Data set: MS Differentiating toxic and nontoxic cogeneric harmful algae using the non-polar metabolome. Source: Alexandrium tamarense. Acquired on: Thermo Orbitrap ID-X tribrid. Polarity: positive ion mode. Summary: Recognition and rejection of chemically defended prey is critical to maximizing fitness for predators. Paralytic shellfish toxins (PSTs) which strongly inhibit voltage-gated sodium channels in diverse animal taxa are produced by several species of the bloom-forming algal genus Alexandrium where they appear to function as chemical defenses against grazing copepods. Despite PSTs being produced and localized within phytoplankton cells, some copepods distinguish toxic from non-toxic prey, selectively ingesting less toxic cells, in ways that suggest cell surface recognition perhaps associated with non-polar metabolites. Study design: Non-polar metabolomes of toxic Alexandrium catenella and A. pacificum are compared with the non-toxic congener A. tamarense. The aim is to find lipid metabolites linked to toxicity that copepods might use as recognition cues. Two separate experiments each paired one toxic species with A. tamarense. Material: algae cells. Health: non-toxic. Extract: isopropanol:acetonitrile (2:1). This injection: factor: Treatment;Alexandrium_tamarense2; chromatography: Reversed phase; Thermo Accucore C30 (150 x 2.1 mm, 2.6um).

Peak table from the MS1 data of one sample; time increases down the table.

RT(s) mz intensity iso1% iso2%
145 547.397 5.9e5 - -
145 774.594 5.7e5 - -
145 331.284 2.3e6 26 -
145 826.568 1.6e6 53 -
145 413.324 1.5e6 - -
145 626.484 1.4e6 55 -
145 784.578 9.6e5 - -
145 447.345 8.4e5 - -
145 473.360 8.1e5 - -
145 545.418 7.4e5 - -
146 406.329 1.7e6 24 -
146 587.413 1.3e6 - -
146 812.589 1.1e6 49 -
146 408.368 1.0e6 - -
146 848.550 8.2e5 61 -
146 846.573 8.0e5 78 -
146 531.402 7.3e5 - -
146 451.378 7.0e5 - -
146 880.594 6.1e5 - -
146 730.568 6.1e5 - -
146 391.342 5.7e5 - -
146 572.395 3.3e6 41 -
146 735.556 2.9e6 42 -
146 408.308 2.6e6 23 -
146 577.350 2.3e6 25 -
146 712.590 2.2e6 41 -
146 669.434 1.8e6 42 -
146 583.415 1.8e6 44 -
146 740.552 1.7e6 39 -
146 503.407 1.7e6 33 -
146 582.458 1.6e6 37 -
146 716.548 1.5e6 - -
146 228.196 1.1e6 - -
146 686.542 1.0e6 31 -
146 654.437 9.3e5 41 -
146 664.478 8.8e5 44 -
146 417.334 8.3e5 - -
146 497.324 7.9e5 - -
146 734.559 7.5e5 - -
146 745.508 6.8e5 - -
146 744.541 6.7e5 - -
147 730.600 1.5e6 50 -
147 918.609 1.4e6 61 -
147 379.282 1.3e6 - -
147 743.561 1.3e6 42 -
147 395.352 1.3e6 34 -
147 533.418 8.5e5 - -
147 778.502 8.3e5 - -
147 384.347 8.2e5 - -
147 364.342 7.6e5 - -
147 543.387 7.3e5 - -
147 657.455 7.0e5 - -
147 472.363 6.7e5 - -
147 711.594 6.6e5 - -
147 693.470 5.8e5 - -
147 498.452 2.5e6 30 -
147 578.409 2.3e6 - -
147 798.573 2.3e6 35 -
147 583.364 2.3e6 28 -
147 829.543 1.5e6 52 -
147 481.425 1.3e6 29 -
147 425.363 1.1e6 - -
147 538.431 1.1e6 - -
147 702.479 9.7e5 - -
147 467.409 7.6e5 - -
147 600.426 6.9e5 30 -
147 650.463 6.1e5 - -
148 818.578 1.7e6 51 -
148 608.473 1.5e6 - -
148 960.633 1.4e6 57 -
148 642.515 1.0e6 39 -
148 609.413 7.7e5 - -
148 499.361 6.0e5 - -
148 719.450 4.9e6 46 14
148 714.494 4.4e6 43 10
148 681.434 3.5e6 47 14
148 696.526 2.7e6 39 -
148 702.494 2.3e6 47 -
148 494.405 1.3e6 - -
148 978.666 1.1e6 64 -
148 707.450 1.0e6 40 -
148 866.578 8.8e5 - -
148 658.489 6.0e5 - -
148 710.593 5.8e5 - -
148 339.326 5.7e5 - -
149 746.557 4.7e6 43 14
149 742.526 3.9e6 46 13
149 409.452 3.4e6 - -
149 760.572 3.2e6 53 -
149 598.489 1.3e6 36 -
149 902.395 1.3e6 48 -
149 883.570 1.2e6 46 -
149 888.599 1.2e6 62 -
149 878.614 1.1e6 55 24
149 604.457 9.9e5 52 -
149 554.514 9.5e5 41 -
149 910.556 9.0e5 57 -
149 730.525 8.6e5 - -
149 610.541 8.6e5 - -
149 552.499 7.8e5 - -
149 906.645 7.3e5 - -
149 526.483 2.1e6 33 -
149 431.384 1.7e6 30 -
149 904.593 1.6e6 64 23
149 784.572 1.5e6 51 -
149 484.436 1.4e6 - -
149 512.467 1.4e6 37 -
149 606.440 1.1e6 - -
149 564.447 8.8e5 - -
149 656.452 6.9e5 - -
150 713.462 2.3e6 35 83
150 764.486 1.7e6 48 27
150 770.557 1.6e6 53 -
150 554.463 1.6e6 33 -
150 642.494 1.3e6 34 -
150 568.530 1.2e6 38 -
150 496.472 1.0e6 37 -
150 596.525 9.8e5 48 -
150 684.541 8.7e5 39 -
150 886.583 8.5e5 65 -
150 843.594 7.4e5 57 -
150 482.457 6.9e5 - -
150 566.514 6.7e5 - -
150 454.426 6.1e5 - -
151 700.478 3.6e6 39 -
151 652.500 2.7e6 39 -
151 705.434 1.9e6 36 -
151 619.418 1.7e6 45 -
151 614.463 1.2e6 - -
151 726.494 1.1e6 43 -
151 520.421 1.0e6 - -
151 568.494 1.0e6 46 -
151 804.562 8.3e5 63 -
151 876.662 7.3e5 - -
151 450.379 6.6e5 - -
151 409.329 2.8e6 32 -
151 510.436 2.4e6 24 -
151 404.373 1.2e6 - -
151 407.313 8.3e5 - -
151 731.450 7.3e5 45 -
151 605.402 7.2e5 - -
151 473.431 6.9e5 - -
151 538.519 5.9e5 42 -
152 964.651 2.0e6 55 23
152 317.248 1.6e6 30 -
152 625.425 1.4e6 52 -
152 600.447 1.1e6 - -
152 560.452 9.4e5 - -
152 468.441 9.2e5 26 -
152 405.213 8.3e5 - -
152 579.412 7.5e5 - -
152 638.572 7.1e5 - -
152 788.567 6.6e5 - -
152 670.526 6.5e5 63 -
152 476.395 6.5e5 - -
152 565.404 6.1e5 38 -
152 626.463 5.9e5 - -
152 483.347 9.7e5 - -
152 602.442 9.3e5 40 -
152 505.329 7.7e5 - -
152 854.614 6.7e5 69 -
153 728.510 3.0e6 54 12
153 466.410 2.2e6 31 -
153 917.591 2.0e6 74 33
153 510.488 8.7e5 35 -
153 950.635 7.8e5 56 -
153 788.610 6.8e5 - -
153 640.551 6.0e5 - -
153 962.648 2.5e6 67 -
153 934.617 2.2e6 63 31
153 608.473 1.5e6 40 -
153 624.556 8.4e5 - -
153 744.583 6.6e5 - -
153 584.525 6.1e5 48 -
153 841.579 5.9e5 - -
154 730.526 1.5e6 44 -
154 772.572 1.5e6 42 -
154 312.326 1.1e6 - -
154 628.472 1.1e6 43 -
154 714.446 9.8e5 41 -
154 351.253 6.6e5 - -
154 514.483 6.5e5 - -
154 612.556 5.7e5 49 -
154 422.384 1.6e6 26 -
154 786.588 9.1e5 - -
154 626.536 6.1e5 - -
155 702.494 2.8e6 43 -
155 440.446 1.2e6 29 -
155 744.481 1.1e6 39 -
156 951.508 4.9e6 57 -
156 333.242 1.6e6 28 -
156 446.326 6.1e5 - -
156 747.534 6.1e5 70 -
156 393.373 5.8e5 - -
156 776.462 4.9e6 38 -
156 412.415 2.1e6 34 -
156 949.561 2.0e6 - -
156 1875.070 6.5e5 132 82
156 725.521 6.2e5 88 -
157 678.494 3.2e6 38 9
